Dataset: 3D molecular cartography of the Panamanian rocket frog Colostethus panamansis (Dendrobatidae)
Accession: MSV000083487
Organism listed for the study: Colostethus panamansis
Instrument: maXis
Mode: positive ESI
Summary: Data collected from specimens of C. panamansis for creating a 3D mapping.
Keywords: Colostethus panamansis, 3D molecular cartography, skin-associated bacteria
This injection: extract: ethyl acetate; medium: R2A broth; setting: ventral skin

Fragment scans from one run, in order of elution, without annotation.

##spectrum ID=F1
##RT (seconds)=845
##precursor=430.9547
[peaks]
125.085, int 55
158.977, int 999
162.073, int 67
165.092, int 64
182.148, int 56
185.099, int 56
221.188, int 61
226.972, int 467
231.051, int 68
294.988, int 57
295.046, int 60
315.063, int 56
395.213, int 56
429.349, int 90
$$$$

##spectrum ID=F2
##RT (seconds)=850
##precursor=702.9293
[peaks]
158.979, int 188
226.972, int 999
294.965, int 44
362.958, int 119
430.953, int 62
$$$$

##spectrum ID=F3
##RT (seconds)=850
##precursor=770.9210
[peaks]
158.977, int 174
226.972, int 999
294.968, int 91
362.960, int 271
430.956, int 173
498.949, int 43
$$$$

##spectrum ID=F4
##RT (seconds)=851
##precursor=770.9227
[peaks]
158.978, int 175
226.972, int 999
227.975, int 45
294.968, int 49
362.961, int 245
430.955, int 164
$$$$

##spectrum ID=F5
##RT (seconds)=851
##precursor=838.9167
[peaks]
158.980, int 78
226.972, int 999
294.968, int 106
362.959, int 397
430.954, int 313
498.946, int 95
566.939, int 49
837.273, int 60
$$$$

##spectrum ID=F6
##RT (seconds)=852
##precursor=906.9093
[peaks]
158.978, int 94
226.972, int 999
294.967, int 99
362.959, int 554
430.955, int 492
431.960, int 54
498.947, int 196
566.945, int 89
634.932, int 76
$$$$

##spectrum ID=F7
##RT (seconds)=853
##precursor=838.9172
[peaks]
158.977, int 94
226.972, int 999
294.967, int 95
362.960, int 410
430.953, int 306
498.946, int 81
566.939, int 56
837.268, int 41
$$$$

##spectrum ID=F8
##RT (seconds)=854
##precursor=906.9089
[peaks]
158.978, int 98
226.971, int 999
294.965, int 104
362.961, int 577
430.957, int 435
498.945, int 122
566.945, int 85
$$$$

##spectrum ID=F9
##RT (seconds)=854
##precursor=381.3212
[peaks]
112.086, int 134
126.103, int 108
178.101, int 68
180.118, int 75
206.134, int 67
225.178, int 119
234.135, int 315
236.150, int 107
279.198, int 147
291.197, int 586
292.199, int 75
336.259, int 638
337.260, int 105
381.322, int 999
$$$$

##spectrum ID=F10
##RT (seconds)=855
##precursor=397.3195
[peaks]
112.086, int 153
126.102, int 88
135.018, int 79
180.088, int 57
206.142, int 80
234.133, int 211
236.151, int 60
266.175, int 70
285.141, int 65
291.198, int 974
292.197, int 72
336.257, int 999
337.267, int 270
338.272, int 62
$$$$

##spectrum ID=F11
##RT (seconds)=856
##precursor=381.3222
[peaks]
112.086, int 109
126.104, int 116
180.118, int 194
206.142, int 103
225.178, int 98
234.134, int 278
236.149, int 144
263.162, int 148
279.193, int 105
291.195, int 860
292.200, int 85
336.258, int 913
337.265, int 97
381.322, int 999
$$$$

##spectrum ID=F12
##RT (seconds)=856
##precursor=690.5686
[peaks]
121.108, int 49
123.128, int 54
135.129, int 60
195.201, int 47
216.941, int 64
226.970, int 42
237.244, int 87
311.294, int 46
313.302, int 55
549.540, int 999
550.545, int 450
551.549, int 287
552.557, int 88
$$$$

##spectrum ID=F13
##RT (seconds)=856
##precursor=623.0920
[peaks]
226.968, int 71
290.964, int 55
331.985, int 91
351.997, int 54
394.007, int 167
414.017, int 124
416.016, int 75
456.029, int 148
476.037, int 163
478.033, int 316
540.055, int 829
541.069, int 136
558.072, int 239
623.089, int 999
$$$$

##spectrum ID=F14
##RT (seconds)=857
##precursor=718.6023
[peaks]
109.115, int 71
149.146, int 68
151.160, int 89
226.971, int 86
237.236, int 62
265.274, int 118
279.163, int 70
311.288, int 75
339.308, int 62
552.546, int 71
575.555, int 686
576.565, int 267
577.574, int 999
578.575, int 489
$$$$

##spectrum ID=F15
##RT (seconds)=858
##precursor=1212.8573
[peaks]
341.239, int 369
454.331, int 999
567.428, int 946
568.436, int 330
695.491, int 428
696.489, int 157
782.561, int 207
783.539, int 208
863.611, int 427
864.613, int 276
881.610, int 272
882.626, int 164
994.705, int 420
995.710, int 204
$$$$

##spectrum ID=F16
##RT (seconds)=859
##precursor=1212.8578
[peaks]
341.237, int 226
454.335, int 515
455.337, int 229
567.430, int 999
568.436, int 311
646.432, int 149
695.495, int 279
782.542, int 186
863.611, int 509
864.600, int 212
994.708, int 187
995.711, int 127
1001.667, int 126
1081.756, int 127
$$$$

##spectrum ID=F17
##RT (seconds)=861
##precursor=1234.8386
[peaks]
103.132, int 26
212.146, int 29
258.202, int 27
270.314, int 29
273.137, int 31
341.237, int 32
481.194, int 28
567.430, int 40
568.432, int 41
803.290, int 30
864.600, int 27
888.104, int 29
916.487, int 26
1234.844, int 999
$$$$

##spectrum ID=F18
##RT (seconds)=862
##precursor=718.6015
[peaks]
155.159, int 98
201.139, int 98
239.261, int 114
242.171, int 107
243.146, int 99
265.274, int 182
339.319, int 136
341.238, int 98
575.355, int 106
575.555, int 538
576.560, int 366
577.574, int 999
578.580, int 412
585.409, int 99
$$$$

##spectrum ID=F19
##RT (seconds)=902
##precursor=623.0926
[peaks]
269.963, int 83
331.985, int 157
351.993, int 90
394.008, int 206
414.016, int 163
416.011, int 116
456.030, int 207
458.030, int 72
476.039, int 200
478.034, int 351
540.056, int 999
541.058, int 119
558.067, int 386
623.089, int 972
$$$$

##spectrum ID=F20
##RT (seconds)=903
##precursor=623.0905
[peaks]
331.983, int 135
351.992, int 76
394.007, int 220
414.016, int 109
416.010, int 121
456.029, int 177
458.030, int 63
476.037, int 202
478.035, int 316
479.040, int 53
540.055, int 875
541.063, int 98
558.070, int 272
623.089, int 999
$$$$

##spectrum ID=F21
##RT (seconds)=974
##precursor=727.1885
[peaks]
97.035, int 88
125.087, int 86
151.854, int 87
152.069, int 999
153.063, int 139
218.105, int 77
264.086, int 93
329.996, int 80
364.107, int 236
365.103, int 186
519.964, int 92
554.640, int 89
622.080, int 226
642.909, int 94
$$$$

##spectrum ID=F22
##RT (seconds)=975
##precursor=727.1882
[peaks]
97.041, int 96
152.069, int 999
153.076, int 187
175.134, int 65
224.099, int 59
321.997, int 73
364.101, int 443
365.102, int 73
436.046, int 60
494.698, int 69
618.755, int 63
622.088, int 86
623.100, int 102
662.327, int 72
$$$$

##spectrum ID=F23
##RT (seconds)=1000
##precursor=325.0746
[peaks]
96.054, int 81
97.037, int 999
98.041, int 76
112.064, int 110
113.045, int 154
119.053, int 58
125.049, int 69
136.078, int 91
137.073, int 81
166.059, int 74
177.014, int 94
186.955, int 53
210.129, int 53
227.083, int 58
$$$$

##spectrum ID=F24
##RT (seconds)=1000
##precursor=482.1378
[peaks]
152.072, int 113
153.049, int 99
157.058, int 91
176.076, int 184
178.085, int 110
192.068, int 144
204.080, int 195
216.059, int 150
224.095, int 550
234.081, int 275
252.097, int 789
270.108, int 999
271.116, int 93
336.894, int 139
$$$$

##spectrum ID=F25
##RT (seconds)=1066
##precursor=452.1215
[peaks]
98.997, int 93
176.076, int 123
177.083, int 81
183.119, int 71
194.086, int 365
195.089, int 54
204.072, int 99
222.083, int 273
223.088, int 62
240.096, int 999
241.094, int 56
246.092, int 79
280.896, int 54
323.088, int 56
$$$$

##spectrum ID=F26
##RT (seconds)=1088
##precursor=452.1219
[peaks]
135.042, int 54
152.068, int 155
176.073, int 376
177.075, int 48
192.071, int 154
193.062, int 47
194.085, int 653
195.081, int 86
204.071, int 163
222.082, int 380
240.095, int 999
241.105, int 136
303.234, int 48
420.986, int 63
$$$$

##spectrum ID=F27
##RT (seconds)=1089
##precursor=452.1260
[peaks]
97.036, int 54
137.078, int 45
149.111, int 47
152.069, int 219
176.072, int 378
177.073, int 99
192.073, int 51
194.086, int 586
195.088, int 146
204.068, int 249
222.080, int 160
240.096, int 999
241.100, int 84
333.879, int 54
$$$$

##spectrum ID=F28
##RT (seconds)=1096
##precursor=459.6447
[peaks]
97.039, int 55
110.079, int 53
112.061, int 262
136.074, int 499
137.078, int 90
152.071, int 999
152.131, int 54
153.075, int 76
189.105, int 48
193.069, int 54
250.117, int 64
348.097, int 60
420.119, int 46
444.146, int 51
$$$$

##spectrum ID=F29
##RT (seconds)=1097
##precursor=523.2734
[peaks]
100.083, int 113
145.110, int 137
152.071, int 999
163.122, int 75
205.135, int 103
214.101, int 77
232.107, int 109
250.120, int 86
263.167, int 90
278.116, int 165
296.127, int 260
312.126, int 95
314.139, int 973
315.143, int 80
$$$$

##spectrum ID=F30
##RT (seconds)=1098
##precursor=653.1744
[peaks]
112.060, int 199
136.074, int 999
137.074, int 144
243.155, int 78
245.108, int 90
306.078, int 82
324.079, int 75
330.093, int 86
348.105, int 226
411.166, int 79
420.116, int 141
428.090, int 73
542.111, int 335
613.051, int 107
$$$$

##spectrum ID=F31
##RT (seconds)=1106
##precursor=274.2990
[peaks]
102.099, int 28
106.096, int 79
107.059, int 19
121.024, int 15
149.977, int 16
184.967, int 14
203.124, int 20
230.161, int 15
230.274, int 24
231.118, int 15
237.224, int 19
256.285, int 105
257.291, int 34
274.298, int 999
$$$$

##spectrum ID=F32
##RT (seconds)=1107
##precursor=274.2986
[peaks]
112.086, int 44
120.029, int 37
130.083, int 40
131.106, int 37
133.076, int 41
136.061, int 36
147.022, int 36
148.100, int 46
173.994, int 38
230.269, int 42
254.268, int 119
256.288, int 292
257.287, int 49
274.299, int 999
$$$$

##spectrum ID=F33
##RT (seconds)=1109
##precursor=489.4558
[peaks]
107.064, int 68
130.064, int 76
142.104, int 74
152.067, int 138
164.937, int 77
171.127, int 88
178.140, int 68
206.097, int 76
255.123, int 91
426.377, int 72
444.392, int 999
445.391, int 343
446.384, int 170
489.453, int 546
$$$$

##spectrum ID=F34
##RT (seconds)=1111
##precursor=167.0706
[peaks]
103.065, int 197
109.075, int 156
120.086, int 170
125.117, int 168
133.025, int 941
134.030, int 137
135.020, int 311
139.135, int 264
149.057, int 555
151.038, int 999
153.030, int 272
167.073, int 688
$$$$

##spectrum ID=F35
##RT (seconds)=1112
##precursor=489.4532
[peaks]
131.106, int 61
170.129, int 69
172.023, int 65
239.897, int 67
289.320, int 72
310.147, int 74
386.347, int 74
426.368, int 76
444.172, int 62
444.391, int 999
445.400, int 225
446.389, int 205
447.379, int 66
489.455, int 464
$$$$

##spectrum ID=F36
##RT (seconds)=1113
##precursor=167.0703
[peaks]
106.046, int 174
107.063, int 211
115.017, int 181
124.093, int 235
133.023, int 305
134.022, int 456
135.027, int 275
140.134, int 288
149.031, int 211
151.037, int 870
153.038, int 302
167.071, int 999
$$$$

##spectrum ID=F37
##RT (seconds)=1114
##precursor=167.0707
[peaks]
115.014, int 213
120.975, int 196
133.022, int 193
139.143, int 225
140.136, int 239
151.035, int 999
167.073, int 219
$$$$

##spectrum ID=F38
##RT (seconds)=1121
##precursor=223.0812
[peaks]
108.104, int 440
119.094, int 999
147.115, int 609
153.116, int 471
162.071, int 547
197.153, int 496
207.049, int 748
210.029, int 434
$$$$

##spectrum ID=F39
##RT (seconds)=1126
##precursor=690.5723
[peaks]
115.086, int 63
237.239, int 61
239.251, int 106
273.086, int 71
280.160, int 73
311.291, int 100
313.204, int 68
314.306, int 54
329.216, int 53
408.345, int 54
452.117, int 57
549.540, int 999
550.544, int 187
551.542, int 199
$$$$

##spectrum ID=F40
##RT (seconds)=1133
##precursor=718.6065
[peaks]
95.100, int 112
109.115, int 122
164.937, int 142
179.158, int 88
185.098, int 79
185.185, int 103
246.137, int 125
313.297, int 96
341.237, int 130
575.554, int 833
576.569, int 134
577.569, int 999
578.566, int 307
579.587, int 138
$$$$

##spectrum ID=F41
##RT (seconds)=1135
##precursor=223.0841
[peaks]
117.079, int 180
124.091, int 235
145.111, int 174
177.972, int 183
191.013, int 999
192.016, int 162
207.026, int 153
207.051, int 644
208.062, int 157
209.029, int 560
210.030, int 262
$$$$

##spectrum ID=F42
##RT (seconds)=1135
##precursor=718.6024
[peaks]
96.093, int 80
149.128, int 76
213.141, int 69
282.303, int 74
283.126, int 75
300.220, int 108
308.323, int 90
398.265, int 88
440.245, int 68
575.558, int 429
576.555, int 154
577.574, int 999
578.574, int 555
579.569, int 74
$$$$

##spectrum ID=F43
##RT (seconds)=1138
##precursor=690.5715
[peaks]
135.126, int 41
237.248, int 79
239.260, int 110
282.304, int 53
311.288, int 44
313.297, int 49
549.539, int 999
550.539, int 364
551.545, int 185
552.559, int 115
$$$$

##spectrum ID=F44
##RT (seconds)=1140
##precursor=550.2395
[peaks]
148.064, int 376
164.058, int 482
255.973, int 235
277.956, int 240
278.960, int 211
279.961, int 404
281.970, int 546
282.978, int 333
283.975, int 614
298.970, int 179
299.972, int 298
325.953, int 251
506.261, int 178
550.238, int 999
$$$$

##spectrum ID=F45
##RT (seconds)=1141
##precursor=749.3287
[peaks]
128.083, int 53
149.105, int 59
155.121, int 51
185.057, int 53
267.174, int 51
384.172, int 54
485.241, int 51
535.256, int 60
565.265, int 61
657.303, int 61
659.330, int 132
660.332, int 85
716.412, int 53
749.333, int 999
$$$$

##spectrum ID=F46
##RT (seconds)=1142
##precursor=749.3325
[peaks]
105.088, int 55
124.055, int 58
135.089, int 62
184.126, int 68
235.132, int 121
320.202, int 57
323.222, int 92
343.150, int 57
463.186, int 60
604.603, int 64
659.326, int 115
660.321, int 71
703.344, int 71
749.326, int 999
$$$$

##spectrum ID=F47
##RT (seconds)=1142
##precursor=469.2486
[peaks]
115.086, int 65
161.109, int 95
179.089, int 58
190.090, int 53
195.115, int 57
202.151, int 57
214.089, int 71
217.885, int 53
271.101, int 118
329.169, int 68
331.291, int 53
442.182, int 53
467.306, int 55
469.251, int 999
$$$$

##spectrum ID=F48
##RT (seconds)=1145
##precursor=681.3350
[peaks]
137.067, int 39
266.133, int 41
338.270, int 32
545.322, int 45
546.333, int 49
552.235, int 36
552.398, int 36
591.339, int 148
592.325, int 55
592.354, int 55
635.320, int 66
636.337, int 52
641.474, int 36
681.335, int 999
$$$$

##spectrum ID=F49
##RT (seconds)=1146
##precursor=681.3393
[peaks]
109.037, int 26
166.072, int 27
188.017, int 33
257.027, int 28
288.173, int 28
337.141, int 36
545.327, int 58
590.307, int 27
591.336, int 165
592.331, int 77
635.320, int 119
636.310, int 37
679.512, int 26
681.335, int 999
$$$$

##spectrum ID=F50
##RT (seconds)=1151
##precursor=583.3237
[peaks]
116.084, int 60
157.102, int 74
183.046, int 60
217.103, int 68
237.164, int 110
282.306, int 90
285.200, int 79
296.324, int 79
372.212, int 76
423.244, int 79
537.309, int 85
558.076, int 107
581.396, int 62
583.325, int 999
$$$$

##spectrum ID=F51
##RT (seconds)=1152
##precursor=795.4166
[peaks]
173.100, int 67
218.146, int 31
333.317, int 26
351.211, int 27
375.085, int 26
450.179, int 31
480.229, int 31
659.392, int 34
682.418, int 28
705.398, int 50
706.404, int 43
772.403, int 26
793.757, int 30
795.415, int 999
$$$$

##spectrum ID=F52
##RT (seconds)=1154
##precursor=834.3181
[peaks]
167.067, int 293
221.097, int 163
239.117, int 456
240.117, int 305
282.079, int 166
299.088, int 649
300.089, int 184
355.105, int 999
356.105, int 614
357.112, int 219
359.063, int 460
415.071, int 345
429.125, int 171
503.156, int 181
$$$$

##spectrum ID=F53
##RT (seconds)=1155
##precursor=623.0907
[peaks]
289.969, int 79
331.985, int 115
351.997, int 61
394.008, int 196
414.015, int 145
416.011, int 124
456.028, int 153
458.024, int 66
476.036, int 227
478.034, int 365
540.056, int 999
541.057, int 112
558.067, int 294
623.091, int 969
$$$$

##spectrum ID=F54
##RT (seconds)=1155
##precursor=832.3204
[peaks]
167.067, int 303
221.105, int 172
225.064, int 315
239.115, int 290
240.121, int 294
281.075, int 255
299.091, int 742
355.104, int 999
356.101, int 383
357.102, int 401
359.058, int 238
361.061, int 187
429.134, int 209
503.152, int 225
$$$$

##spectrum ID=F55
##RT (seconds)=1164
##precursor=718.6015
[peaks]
109.114, int 56
123.128, int 61
136.134, int 47
149.151, int 95
151.163, int 64
163.164, int 76
237.247, int 55
239.255, int 47
265.276, int 48
339.318, int 73
575.562, int 323
576.559, int 133
577.571, int 999
578.576, int 194
$$$$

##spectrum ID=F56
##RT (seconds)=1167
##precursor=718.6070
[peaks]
111.125, int 86
167.164, int 55
178.110, int 57
237.243, int 86
265.276, int 115
308.324, int 87
403.310, int 69
425.263, int 57
510.251, int 55
575.558, int 687
576.554, int 330
577.568, int 999
578.570, int 489
579.571, int 154
$$$$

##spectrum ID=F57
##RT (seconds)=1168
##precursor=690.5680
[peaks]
237.247, int 62
239.262, int 58
280.290, int 72
313.301, int 53
547.519, int 61
548.529, int 77
549.537, int 999
550.545, int 328
551.550, int 181
552.558, int 45
$$$$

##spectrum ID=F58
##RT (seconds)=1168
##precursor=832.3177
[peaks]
167.072, int 246
225.064, int 155
239.117, int 548
240.117, int 94
281.073, int 96
285.033, int 117
299.087, int 526
355.102, int 999
356.105, int 251
357.101, int 175
359.068, int 121
373.120, int 126
415.074, int 152
503.156, int 110
$$$$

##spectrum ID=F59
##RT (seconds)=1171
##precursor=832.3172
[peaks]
131.044, int 111
149.055, int 138
167.071, int 184
221.104, int 176
225.066, int 198
239.118, int 300
281.076, int 95
299.088, int 691
300.086, int 115
355.104, int 999
356.107, int 268
357.102, int 156
373.116, int 122
415.073, int 274
$$$$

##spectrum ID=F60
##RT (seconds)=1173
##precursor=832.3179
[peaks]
221.105, int 106
225.062, int 95
239.117, int 459
281.072, int 140
299.092, int 536
300.089, int 87
355.104, int 999
356.102, int 311
357.101, int 134
359.064, int 195
415.079, int 173
416.080, int 104
429.125, int 84
577.180, int 92
$$$$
